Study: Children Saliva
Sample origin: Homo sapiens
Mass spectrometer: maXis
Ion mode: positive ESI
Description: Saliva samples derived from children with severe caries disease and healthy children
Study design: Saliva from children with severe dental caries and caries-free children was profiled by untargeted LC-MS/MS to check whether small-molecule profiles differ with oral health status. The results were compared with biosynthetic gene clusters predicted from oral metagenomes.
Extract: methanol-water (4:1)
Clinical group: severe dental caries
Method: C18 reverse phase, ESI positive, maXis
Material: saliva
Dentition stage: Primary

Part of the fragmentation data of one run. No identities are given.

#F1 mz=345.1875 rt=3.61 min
| m/z | rel. int. |
|---|---|
| 85.0645 | 26 |
| 106.8469 | 12 |
| 125.0870 | 23 |
| 147.1215 | 16 |
| 149.1327 | 22 |
| 163.0755 | 32 |
| 173.0957 | 13 |
| 175.1056 | 15 |
| 177.0900 | 100 |
| 178.0908 | 12 |
| 187.0252 | 23 |
| 194.9364 | 34 |
| 207.1027 | 53 |
| 212.0336 | 22 |
| 222.0697 | 16 |
| 241.1022 | 17 |
| 249.1804 | 20 |
| 249.2581 | 24 |
| 266.0173 | 4 |
| 269.1413 | 13 |
| 283.1474 | 29 |
| 283.1796 | 17 |
| 286.3331 | 8 |
| 286.6903 | 7 |
| 301.1057 | 22 |
| 309.2029 | 10 |
| 322.9099 | 20 |

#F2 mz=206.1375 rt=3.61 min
| m/z | rel. int. |
|---|---|
| 184.9659 | 10 |
| 186.9630 | 13 |
| 188.1294 | 16 |
| 206.1407 | 100 |

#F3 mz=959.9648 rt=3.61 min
| m/z | rel. int. |
|---|---|
| 280.9210 | 8 |
| 297.0193 | 10 |
| 318.7902 | 12 |
| 362.9117 | 3 |
| 420.1053 | 14 |
| 470.7467 | 12 |
| 474.9141 | 12 |
| 499.6002 | 14 |
| 519.9391 | 11 |
| 616.5854 | 12 |
| 696.7732 | 10 |
| 698.6400 | 4 |
| 744.3733 | 10 |
| 782.9567 | 13 |
| 787.4233 | 9 |
| 797.8986 | 10 |
| 807.8664 | 13 |
| 816.4066 | 18 |
| 887.0283 | 11 |
| 893.5505 | 7 |
| 921.9966 | 4 |
| 932.9146 | 11 |
| 958.0131 | 8 |
| 959.9749 | 100 |

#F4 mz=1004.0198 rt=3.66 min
| m/z | rel. int. |
|---|---|
| 327.2017 | 19 |
| 348.0737 | 6 |
| 399.9628 | 13 |
| 504.9189 | 10 |
| 535.9724 | 13 |
| 567.8141 | 21 |
| 606.4483 | 27 |
| 613.1480 | 17 |
| 618.2430 | 18 |
| 636.6085 | 21 |
| 656.7252 | 9 |
| 688.1160 | 6 |
| 703.9930 | 16 |
| 783.6177 | 17 |
| 790.0106 | 9 |
| 831.8726 | 12 |
| 922.0071 | 9 |
| 937.5902 | 9 |
| 942.8212 | 8 |
| 943.8969 | 17 |
| 943.9877 | 100 |
| 944.9910 | 49 |
| 945.1093 | 14 |
| 945.6356 | 12 |
| 946.0074 | 14 |
| 946.8583 | 5 |
| 987.4655 | 6 |
| 1001.9551 | 6 |

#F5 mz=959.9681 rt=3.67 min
| m/z | rel. int. |
|---|---|
| 323.3608 | 25 |
| 441.7579 | 13 |
| 467.1366 | 26 |
| 482.7660 | 12 |
| 556.9363 | 5 |
| 574.7758 | 17 |
| 608.6580 | 18 |
| 650.8781 | 20 |
| 656.0655 | 11 |
| 678.0155 | 14 |
| 742.8223 | 19 |
| 779.9902 | 7 |
| 867.8829 | 10 |
| 891.0123 | 22 |
| 894.7736 | 25 |
| 915.4441 | 9 |
| 925.1703 | 9 |
| 941.0463 | 23 |
| 959.9679 | 100 |

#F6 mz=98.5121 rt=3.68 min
| m/z | rel. int. |
|---|---|
| 82.9947 | 29 |
| 87.0030 | 100 |
| 90.0052 | 38 |
| 96.0139 | 44 |

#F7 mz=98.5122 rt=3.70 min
| m/z | rel. int. |
|---|---|
| 87.0047 | 100 |

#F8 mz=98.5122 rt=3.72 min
| m/z | rel. int. |
|---|---|
| 87.0045 | 100 |
| 87.0862 | 48 |
| 88.0026 | 27 |
| 88.0210 | 44 |
| 89.0756 | 16 |
| 90.0071 | 36 |
| 90.0845 | 13 |
| 96.0076 | 54 |

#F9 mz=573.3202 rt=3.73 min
| m/z | rel. int. |
|---|---|
| 163.0802 | 11 |
| 165.0846 | 12 |
| 177.0886 | 75 |
| 178.0923 | 11 |
| 195.1013 | 11 |
| 207.0993 | 76 |
| 231.0020 | 14 |
| 240.9742 | 14 |
| 262.1014 | 15 |
| 265.0803 | 11 |
| 276.2707 | 11 |
| 283.1582 | 94 |
| 284.1522 | 20 |
| 285.1638 | 9 |
| 300.9643 | 11 |
| 303.0271 | 10 |
| 315.1775 | 100 |
| 316.1773 | 57 |
| 357.0563 | 10 |
| 380.9496 | 10 |
| 400.6903 | 13 |
| 440.9070 | 17 |
| 475.8960 | 10 |
| 479.4477 | 15 |
| 541.3041 | 17 |
| 551.0176 | 12 |
| 555.2920 | 20 |
| 573.3223 | 10 |

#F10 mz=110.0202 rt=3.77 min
| m/z | rel. int. |
|---|---|
| 77.9992 | 14 |
| 87.0044 | 93 |
| 88.0059 | 5 |
| 90.0097 | 8 |
| 90.9473 | 7 |
| 96.0124 | 4 |
| 98.0115 | 4 |
| 99.0145 | 23 |
| 110.0208 | 100 |

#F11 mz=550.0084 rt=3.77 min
| m/z | rel. int. |
|---|---|
| 115.9591 | 48 |
| 133.9700 | 12 |
| 166.9441 | 9 |
| 229.9361 | 6 |
| 239.8615 | 6 |
| 250.8923 | 6 |
| 260.8465 | 5 |
| 281.9106 | 7 |
| 319.9383 | 9 |
| 321.9287 | 12 |
| 348.8730 | 6 |
| 374.2354 | 6 |
| 385.9906 | 7 |
| 452.9403 | 6 |
| 471.6551 | 6 |
| 499.9220 | 7 |
| 508.4870 | 6 |
| 526.9880 | 100 |
| 527.4884 | 23 |
| 527.9939 | 8 |
| 528.9872 | 5 |
| 529.5040 | 8 |
| 538.5045 | 28 |
| 539.0096 | 10 |
| 539.4921 | 10 |
| 543.9619 | 5 |
| 545.9536 | 6 |
| 550.0144 | 6 |

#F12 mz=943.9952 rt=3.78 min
| m/z | rel. int. |
|---|---|
| 153.0567 | 9 |
| 305.0139 | 6 |
| 375.9485 | 6 |
| 380.9938 | 6 |
| 384.1837 | 7 |
| 555.3156 | 4 |
| 617.6202 | 5 |
| 643.7181 | 7 |
| 673.0328 | 5 |
| 676.8996 | 8 |
| 691.4460 | 2 |
| 720.6559 | 12 |
| 742.4276 | 11 |
| 752.5704 | 7 |
| 807.5956 | 5 |
| 810.6517 | 8 |
| 823.2632 | 10 |
| 846.0720 | 9 |
| 899.9365 | 7 |
| 908.9747 | 6 |
| 922.0148 | 10 |
| 922.0778 | 5 |
| 925.1045 | 6 |
| 928.5886 | 2 |
| 935.1000 | 5 |
| 943.9890 | 100 |

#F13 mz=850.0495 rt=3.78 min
| m/z | rel. int. |
|---|---|
| 207.0109 | 5 |
| 228.9151 | 5 |
| 236.9695 | 7 |
| 239.0449 | 6 |
| 319.9325 | 6 |
| 341.9096 | 5 |
| 401.7196 | 10 |
| 428.0868 | 6 |
| 451.9552 | 7 |
| 495.0350 | 6 |
| 496.9749 | 8 |
| 511.3055 | 6 |
| 543.9727 | 10 |
| 563.9716 | 10 |
| 627.9825 | 5 |
| 635.9679 | 8 |
| 675.9783 | 11 |
| 711.7718 | 7 |
| 713.8967 | 5 |
| 741.7137 | 5 |
| 742.4820 | 8 |
| 803.7274 | 8 |
| 808.0020 | 100 |
| 808.1818 | 6 |
| 809.0678 | 6 |
| 835.6021 | 9 |
| 848.0822 | 5 |
| 850.0602 | 47 |

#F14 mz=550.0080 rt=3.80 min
| m/z | rel. int. |
|---|---|
| 95.0099 | 15 |
| 113.9612 | 12 |
| 115.9590 | 86 |
| 116.9582 | 13 |
| 135.9722 | 19 |
| 228.9451 | 12 |
| 229.9207 | 32 |
| 232.9189 | 12 |
| 235.9685 | 18 |
| 247.9299 | 19 |
| 280.8875 | 11 |
| 382.9619 | 13 |
| 465.9882 | 13 |
| 482.4985 | 17 |
| 488.0848 | 17 |
| 496.4562 | 12 |
| 508.4191 | 17 |
| 508.9792 | 27 |
| 521.6031 | 17 |
| 526.1362 | 16 |
| 526.9910 | 100 |
| 527.5008 | 45 |
| 527.9876 | 13 |
| 536.9896 | 21 |
| 537.4994 | 13 |
| 537.9878 | 15 |
| 538.5031 | 75 |
| 538.6093 | 13 |

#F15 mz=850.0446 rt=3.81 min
| m/z | rel. int. |
|---|---|
| 196.1123 | 7 |
| 248.9190 | 16 |
| 273.9504 | 6 |
| 317.9382 | 7 |
| 319.9339 | 7 |
| 337.9495 | 7 |
| 357.9496 | 5 |
| 431.9609 | 13 |
| 470.1447 | 6 |
| 543.9135 | 7 |
| 583.9582 | 5 |
| 597.0076 | 6 |
| 639.9078 | 9 |
| 640.3255 | 6 |
| 665.2333 | 5 |
| 675.9685 | 7 |
| 676.9833 | 7 |
| 679.0883 | 8 |
| 680.3802 | 6 |
| 693.9691 | 8 |
| 699.9003 | 11 |
| 706.6282 | 6 |
| 715.0206 | 6 |
| 740.0708 | 7 |
| 804.8235 | 6 |
| 807.9999 | 100 |
| 809.0112 | 11 |
| 809.0594 | 6 |

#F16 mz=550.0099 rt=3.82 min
| m/z | rel. int. |
|---|---|
| 115.9596 | 52 |
| 131.9727 | 10 |
| 133.9673 | 11 |
| 150.0788 | 7 |
| 164.9414 | 7 |
| 166.0247 | 7 |
| 184.9504 | 22 |
| 238.9145 | 6 |
| 307.0516 | 6 |
| 319.9464 | 11 |
| 321.9282 | 14 |
| 322.8392 | 6 |
| 327.0897 | 7 |
| 453.9586 | 6 |
| 474.9020 | 7 |
| 508.9849 | 9 |
| 525.9848 | 8 |
| 526.4924 | 6 |
| 526.9910 | 100 |
| 527.0585 | 9 |
| 527.4998 | 35 |
| 527.9971 | 12 |
| 529.4937 | 7 |
| 537.5001 | 8 |
| 538.4982 | 28 |
| 539.0063 | 13 |
| 539.4666 | 9 |
| 539.5052 | 10 |

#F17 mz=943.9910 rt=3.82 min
| m/z | rel. int. |
|---|---|
| 198.9553 | 5 |
| 283.1803 | 7 |
| 367.9491 | 5 |
| 423.9173 | 6 |
| 438.0149 | 5 |
| 441.8010 | 2 |
| 494.0329 | 7 |
| 518.9451 | 2 |
| 535.2365 | 6 |
| 546.9690 | 9 |
| 573.9225 | 7 |
| 630.5250 | 5 |
| 704.7512 | 7 |
| 713.3377 | 4 |
| 722.9147 | 4 |
| 750.9368 | 4 |
| 789.9902 | 6 |
| 823.5929 | 10 |
| 836.7437 | 3 |
| 839.8372 | 4 |
| 883.7590 | 6 |
| 892.1125 | 4 |
| 898.1194 | 6 |
| 905.9685 | 4 |
| 919.9401 | 2 |
| 922.9995 | 4 |
| 943.9960 | 100 |

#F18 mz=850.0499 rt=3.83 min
| m/z | rel. int. |
|---|---|
| 176.0680 | 7 |
| 237.9706 | 7 |
| 248.9161 | 7 |
| 256.9609 | 8 |
| 306.0859 | 10 |
| 325.9834 | 9 |
| 357.9551 | 6 |
| 408.9824 | 7 |
| 414.9854 | 7 |
| 493.4203 | 10 |
| 495.9714 | 9 |
| 518.2713 | 18 |
| 520.0738 | 7 |
| 528.6353 | 9 |
| 561.9824 | 7 |
| 654.7091 | 7 |
| 675.9807 | 17 |
| 678.9525 | 6 |
| 704.1161 | 9 |
| 789.9601 | 6 |
| 790.0105 | 9 |
| 790.4230 | 7 |
| 791.6949 | 9 |
| 808.0052 | 100 |
| 808.8508 | 9 |
| 808.9243 | 7 |
| 808.9933 | 22 |
| 850.0499 | 33 |

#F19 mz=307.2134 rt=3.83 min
| m/z | rel. int. |
|---|---|
| 119.0862 | 53 |
| 123.1136 | 42 |
| 131.0730 | 100 |
| 141.9615 | 54 |
| 148.9349 | 91 |
| 159.1115 | 85 |
| 179.0021 | 63 |
| 193.1851 | 64 |
| 196.9556 | 55 |
| 205.1064 | 40 |
| 224.0090 | 62 |
| 224.8549 | 58 |
| 227.0930 | 64 |
| 235.1490 | 74 |
| 237.8770 | 48 |
| 243.0245 | 27 |
| 247.0415 | 54 |
| 260.0479 | 53 |
| 265.0384 | 58 |
| 266.9797 | 50 |
| 282.8847 | 36 |
| 283.0467 | 38 |
| 285.8432 | 58 |
| 286.8555 | 57 |
| 289.2874 | 64 |
| 305.1371 | 63 |
| 305.2504 | 42 |

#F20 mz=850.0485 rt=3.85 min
| m/z | rel. int. |
|---|---|
| 102.0436 | 7 |
| 228.9110 | 13 |
| 383.0860 | 9 |
| 383.9465 | 8 |
| 392.7881 | 8 |
| 408.9517 | 7 |
| 431.1268 | 8 |
| 435.8571 | 7 |
| 480.7937 | 7 |
| 544.8972 | 11 |
| 564.0002 | 10 |
| 583.9821 | 12 |
| 595.7404 | 10 |
| 666.6943 | 10 |
| 676.9291 | 8 |
| 713.9133 | 7 |
| 759.9551 | 8 |
| 765.6881 | 10 |
| 784.8676 | 7 |
| 785.3763 | 7 |
| 786.7458 | 10 |
| 807.9109 | 12 |
| 808.0010 | 100 |
| 808.1462 | 8 |
| 808.9908 | 9 |
| 809.0323 | 7 |
| 810.0034 | 14 |
| 850.0507 | 55 |

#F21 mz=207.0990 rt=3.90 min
| m/z | rel. int. |
|---|---|
| 96.0537 | 8 |
| 143.9931 | 7 |
| 170.1194 | 11 |
| 171.1035 | 10 |
| 177.0880 | 100 |
| 185.0248 | 9 |
| 185.9676 | 8 |

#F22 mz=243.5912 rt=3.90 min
| m/z | rel. int. |
|---|---|
| 111.0805 | 11 |
| 113.9636 | 12 |
| 134.9726 | 16 |
| 151.0325 | 9 |
| 167.0180 | 8 |
| 169.0931 | 16 |
| 177.0886 | 100 |
| 178.0889 | 17 |
| 186.1133 | 10 |
| 193.1101 | 11 |
| 200.0863 | 15 |
| 202.0755 | 12 |
| 207.0985 | 51 |
| 218.0948 | 10 |

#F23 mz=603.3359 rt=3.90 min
| m/z | rel. int. |
|---|---|
| 156.0425 | 28 |
| 163.0717 | 46 |
| 177.0858 | 61 |
| 195.0922 | 26 |
| 207.1024 | 28 |
| 232.8740 | 22 |
| 239.1268 | 24 |
| 253.1496 | 24 |
| 257.1344 | 21 |
| 283.1459 | 46 |
| 284.1479 | 29 |
| 302.1568 | 24 |
| 315.1733 | 72 |
| 316.1470 | 21 |
| 316.1881 | 21 |
| 317.1923 | 28 |
| 320.9340 | 21 |
| 411.1389 | 22 |
| 413.2108 | 100 |
| 415.2096 | 26 |
| 442.4901 | 24 |
| 481.1384 | 28 |
| 491.1568 | 21 |
| 559.4013 | 31 |
| 560.9260 | 24 |
| 563.4070 | 32 |
| 571.2943 | 39 |
| 572.3578 | 21 |

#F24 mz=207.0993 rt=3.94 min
| m/z | rel. int. |
|---|---|
| 176.0200 | 58 |
| 177.0965 | 55 |
| 184.9693 | 100 |
| 207.1004 | 53 |

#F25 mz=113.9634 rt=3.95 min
| m/z | rel. int. |
|---|---|
| 90.9490 | 16 |
| 91.9477 | 4 |
| 113.9638 | 100 |

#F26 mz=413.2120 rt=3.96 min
| m/z | rel. int. |
|---|---|
| 220.0333 | 12 |
| 221.1035 | 53 |
| 235.1590 | 33 |
| 244.0831 | 22 |
| 265.0596 | 38 |
| 310.0446 | 25 |
| 338.8078 | 24 |
| 339.0120 | 4 |
| 345.2309 | 35 |
| 351.1795 | 30 |
| 366.9117 | 23 |
| 369.1932 | 17 |
| 381.1864 | 20 |
| 389.8633 | 23 |
| 390.9433 | 32 |
| 390.9904 | 27 |
| 413.2163 | 100 |

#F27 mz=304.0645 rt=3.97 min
| m/z | rel. int. |
|---|---|
| 107.0717 | 16 |
| 125.0955 | 23 |
| 165.0972 | 28 |
| 172.8646 | 20 |
| 174.9497 | 12 |
| 196.9459 | 13 |
| 201.0416 | 10 |
| 208.1151 | 6 |
| 212.9634 | 18 |
| 227.1176 | 13 |
| 245.0329 | 42 |
| 246.1330 | 12 |
| 247.0156 | 10 |
| 252.8775 | 15 |
| 252.9272 | 14 |
| 257.1465 | 14 |
| 263.0423 | 39 |
| 271.1623 | 31 |
| 278.0684 | 28 |
| 279.0576 | 20 |
| 280.9169 | 27 |
| 281.0524 | 100 |
| 282.0273 | 16 |
| 284.0368 | 20 |
| 288.2721 | 10 |
| 289.2856 | 18 |
| 296.8189 | 17 |

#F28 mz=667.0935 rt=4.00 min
| m/z | rel. int. |
|---|---|
| 162.8291 | 7 |
| 225.0524 | 7 |
| 230.8688 | 5 |
| 309.9439 | 4 |
| 320.8923 | 5 |
| 333.9398 | 5 |
| 353.7820 | 5 |
| 363.1734 | 6 |
| 436.8380 | 11 |
| 475.9836 | 5 |
| 477.9862 | 7 |
| 478.9839 | 5 |
| 506.5369 | 7 |
| 540.0004 | 9 |
| 556.8603 | 4 |
| 579.1868 | 6 |
| 588.0903 | 5 |
| 606.6416 | 8 |
| 621.9770 | 4 |
| 622.0272 | 100 |
| 623.0288 | 15 |
| 646.9408 | 5 |
| 659.4342 | 5 |

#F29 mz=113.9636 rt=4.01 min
| m/z | rel. int. |
|---|---|
| 90.9481 | 5 |
| 113.9643 | 100 |

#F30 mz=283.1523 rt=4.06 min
| m/z | rel. int. |
|---|---|
| 153.1213 | 34 |
| 175.9041 | 21 |
| 175.9972 | 24 |
| 177.0762 | 23 |
| 178.0885 | 4 |
| 197.0467 | 38 |
| 201.0063 | 19 |
| 207.0287 | 24 |
| 207.0999 | 100 |
| 208.1066 | 21 |
| 240.1206 | 5 |
| 240.9896 | 20 |
| 250.0588 | 24 |
| 265.1815 | 35 |
| 277.9739 | 28 |

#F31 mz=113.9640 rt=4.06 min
| m/z | rel. int. |
|---|---|
| 86.0695 | 12 |
| 90.9456 | 13 |
| 100.9407 | 10 |
| 104.9462 | 9 |
| 113.9633 | 100 |

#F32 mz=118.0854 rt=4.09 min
| m/z | rel. int. |
|---|---|
| 87.0012 | 13 |
| 97.0178 | 20 |
| 108.9089 | 7 |
| 110.0096 | 23 |
| 111.9689 | 16 |
| 112.9567 | 15 |
| 118.0857 | 100 |

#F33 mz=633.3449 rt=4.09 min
| m/z | rel. int. |
|---|---|
| 85.0645 | 16 |
| 163.0707 | 45 |
| 177.0898 | 38 |
| 178.0876 | 17 |
| 195.1115 | 22 |
| 207.0965 | 100 |
| 208.1014 | 21 |
| 239.1328 | 20 |
| 240.1309 | 21 |
| 245.9215 | 20 |
| 253.1357 | 16 |
| 265.0203 | 21 |
| 271.0253 | 24 |
| 283.1504 | 29 |
| 315.1770 | 52 |
| 390.8798 | 16 |
| 401.1842 | 17 |
| 415.2086 | 14 |
| 429.1819 | 15 |
| 447.2432 | 16 |
| 475.2364 | 24 |
| 505.7198 | 20 |
| 553.3036 | 18 |
| 571.3015 | 20 |
| 584.2623 | 19 |
| 598.2597 | 22 |
| 601.3143 | 38 |
| 603.3231 | 14 |

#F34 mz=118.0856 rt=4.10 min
| m/z | rel. int. |
|---|---|
| 90.9032 | 10 |
| 113.9662 | 17 |
| 118.0887 | 100 |

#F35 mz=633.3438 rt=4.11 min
| m/z | rel. int. |
|---|---|
| 176.9609 | 29 |
| 177.0862 | 100 |
| 207.1008 | 80 |
| 244.1568 | 28 |
| 283.1687 | 26 |
| 296.0488 | 29 |
| 301.1624 | 53 |
| 301.9055 | 27 |
| 315.1819 | 47 |
| 316.1858 | 27 |
| 345.1656 | 33 |
| 359.1928 | 28 |
| 368.7845 | 33 |
| 383.1290 | 27 |
| 391.9215 | 33 |
| 395.2746 | 28 |
| 403.2183 | 31 |
| 508.2989 | 30 |
| 533.3272 | 31 |
| 533.4659 | 32 |
| 539.2979 | 30 |
| 565.1973 | 29 |
| 569.2925 | 37 |
| 569.9104 | 30 |
| 571.3058 | 30 |
| 572.2987 | 30 |
| 599.4320 | 27 |
| 601.3174 | 30 |

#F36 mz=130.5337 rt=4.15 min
| m/z | rel. int. |
|---|---|
| 88.9778 | 14 |
| 90.9020 | 100 |
| 99.0135 | 71 |
| 110.0204 | 95 |
| 113.9605 | 71 |

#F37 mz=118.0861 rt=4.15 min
| m/z | rel. int. |
|---|---|
| 112.9785 | 8 |
| 118.0865 | 100 |

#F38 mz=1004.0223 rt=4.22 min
| m/z | rel. int. |
|---|---|
| 221.0372 | 16 |
| 226.1030 | 16 |
| 333.2091 | 13 |
| 396.7284 | 4 |
| 411.7217 | 18 |
| 543.4431 | 22 |
| 651.7611 | 8 |
| 692.6082 | 9 |
| 736.4077 | 9 |
| 757.8654 | 14 |
| 804.6197 | 19 |
| 812.9391 | 13 |
| 890.4105 | 7 |
| 917.0646 | 8 |
| 921.6843 | 8 |
| 922.0391 | 33 |
| 944.0022 | 100 |
| 944.1186 | 9 |
| 945.0030 | 55 |
| 945.1412 | 15 |
| 946.0195 | 30 |
| 986.5317 | 14 |

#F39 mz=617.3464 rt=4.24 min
| m/z | rel. int. |
|---|---|
| 122.9827 | 8 |
| 165.0879 | 74 |
| 177.0880 | 36 |
| 178.0989 | 9 |
| 195.0968 | 95 |
| 207.0743 | 8 |
| 207.1004 | 73 |
| 208.1031 | 20 |
| 253.0797 | 10 |
| 253.1436 | 11 |
| 271.1487 | 50 |
| 272.1538 | 12 |
| 280.3455 | 12 |
| 283.1515 | 51 |
| 284.1582 | 13 |
| 301.1589 | 10 |
| 318.7665 | 11 |
| 359.2043 | 36 |
| 360.2000 | 9 |
| 484.8068 | 9 |
| 502.4158 | 11 |
| 506.7395 | 9 |
| 553.2902 | 18 |
| 585.3224 | 100 |
| 585.3796 | 10 |
| 586.3329 | 45 |
| 587.3234 | 12 |
| 597.0336 | 8 |

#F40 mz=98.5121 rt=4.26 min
| m/z | rel. int. |
|---|---|
| 77.9995 | 100 |
| 86.0076 | 39 |
| 87.0036 | 91 |
| 89.9622 | 8 |
| 90.0106 | 86 |
| 90.0536 | 10 |
| 96.0080 | 44 |

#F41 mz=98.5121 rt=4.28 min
| m/z | rel. int. |
|---|---|
| 87.0028 | 100 |
| 96.0100 | 52 |

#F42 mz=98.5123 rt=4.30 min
| m/z | rel. int. |
|---|---|
| 77.9995 | 67 |
| 82.9950 | 40 |
| 87.0065 | 100 |
| 90.9905 | 28 |

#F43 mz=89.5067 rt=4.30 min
| m/z | rel. int. |
|---|---|
| 77.9988 | 98 |
| 82.9971 | 52 |
| 87.0028 | 100 |

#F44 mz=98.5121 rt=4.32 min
| m/z | rel. int. |
|---|---|
| 89.9581 | 18 |
| 90.0057 | 100 |

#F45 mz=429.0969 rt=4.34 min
| m/z | rel. int. |
|---|---|
| 78.9961 | 8 |
| 103.0530 | 10 |
| 121.0662 | 15 |
| 139.0301 | 16 |
| 162.0917 | 12 |
| 167.0167 | 100 |
| 168.0204 | 12 |
| 184.0385 | 14 |
| 226.0561 | 23 |
| 236.1585 | 10 |
| 246.0705 | 12 |
| 274.0205 | 10 |
| 281.1014 | 10 |
| 285.0783 | 12 |
| 285.1172 | 12 |
| 285.1389 | 12 |
| 287.8467 | 9 |
| 290.9718 | 13 |
| 337.1526 | 11 |
| 348.0432 | 8 |
| 381.7241 | 10 |
| 384.9545 | 14 |
| 385.9590 | 11 |
| 388.9453 | 10 |
| 390.9966 | 8 |
| 409.1006 | 15 |
| 409.2199 | 10 |
| 427.2258 | 9 |

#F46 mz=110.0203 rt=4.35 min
| m/z | rel. int. |
|---|---|
| 77.9983 | 30 |
| 82.9979 | 9 |
| 83.9976 | 7 |
| 86.9732 | 6 |
| 87.0033 | 90 |
| 90.0079 | 36 |
| 96.0097 | 14 |
| 98.0163 | 14 |
| 99.0130 | 54 |
| 110.0196 | 100 |

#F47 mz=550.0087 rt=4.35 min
| m/z | rel. int. |
|---|---|
| 89.0766 | 9 |
| 115.9598 | 23 |
| 117.9576 | 8 |
| 125.9873 | 9 |
| 133.9718 | 19 |
| 154.9878 | 7 |
| 199.9342 | 9 |
| 228.9156 | 7 |
| 247.9323 | 21 |
| 273.7940 | 8 |
| 292.8877 | 10 |
| 299.2508 | 7 |
| 321.9256 | 19 |
| 413.9498 | 7 |
| 433.8198 | 8 |
| 462.2115 | 8 |
| 505.3531 | 8 |
| 515.9771 | 7 |
| 516.9802 | 7 |
| 517.4811 | 8 |
| 518.0018 | 7 |
| 520.5089 | 8 |
| 526.9937 | 100 |
| 527.4981 | 35 |
| 527.9871 | 25 |
| 538.5063 | 26 |
| 539.0195 | 9 |
| 550.0051 | 15 |

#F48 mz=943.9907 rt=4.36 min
| m/z | rel. int. |
|---|---|
| 263.9656 | 8 |
| 341.0947 | 9 |
| 451.8495 | 11 |
| 578.7198 | 11 |
| 604.9036 | 2 |
| 621.9669 | 6 |
| 675.7895 | 6 |
| 727.7069 | 10 |
| 761.6365 | 10 |
| 787.3962 | 4 |
| 792.9015 | 7 |
| 810.1945 | 2 |
| 847.2889 | 8 |
| 849.5597 | 12 |
| 864.5479 | 9 |
| 885.1243 | 10 |
| 922.0274 | 9 |
| 923.0048 | 9 |
| 943.9990 | 100 |

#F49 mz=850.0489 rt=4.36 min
| m/z | rel. int. |
|---|---|
| 166.0335 | 12 |
| 203.9794 | 10 |
| 208.9770 | 8 |
| 227.9225 | 9 |
| 249.8923 | 9 |
| 304.9256 | 12 |
| 309.9684 | 8 |
| 319.9288 | 14 |
| 324.0155 | 8 |
| 381.9718 | 10 |
| 449.9560 | 9 |
| 451.9478 | 9 |
| 523.9370 | 9 |
| 543.9700 | 9 |
| 563.9633 | 10 |
| 583.9828 | 11 |
| 654.4390 | 12 |
| 675.9907 | 8 |
| 692.9206 | 8 |
| 697.9631 | 11 |
| 767.6994 | 9 |
| 770.8999 | 9 |
| 775.2698 | 10 |
| 786.0113 | 8 |
| 801.6522 | 12 |
| 807.9970 | 100 |
| 809.0073 | 41 |
| 850.0494 | 36 |

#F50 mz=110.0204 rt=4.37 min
| m/z | rel. int. |
|---|---|
| 77.9992 | 26 |
| 82.9963 | 4 |
| 87.0048 | 100 |
| 87.0272 | 4 |
| 90.0082 | 14 |
| 96.0080 | 4 |
| 99.0147 | 50 |
| 99.9465 | 7 |
| 103.0198 | 5 |
| 103.9457 | 4 |
| 110.0207 | 92 |

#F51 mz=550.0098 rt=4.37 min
| m/z | rel. int. |
|---|---|
| 115.9602 | 16 |
| 134.9693 | 7 |
| 156.9839 | 7 |
| 229.9235 | 14 |
| 234.9662 | 9 |
| 267.2365 | 7 |
| 320.9151 | 7 |
| 328.9669 | 12 |
| 343.8525 | 7 |
| 348.8310 | 8 |
| 350.9679 | 7 |
| 365.9536 | 7 |
| 444.7458 | 8 |
| 460.0156 | 7 |
| 471.4761 | 8 |
| 481.8412 | 7 |
| 486.7870 | 9 |
| 517.9691 | 13 |
| 517.9951 | 9 |
| 518.1400 | 8 |
| 519.4947 | 8 |
| 523.8937 | 10 |
| 526.9884 | 100 |
| 527.4911 | 28 |
| 528.0016 | 9 |
| 538.5008 | 30 |
| 539.4943 | 9 |
| 550.0043 | 8 |
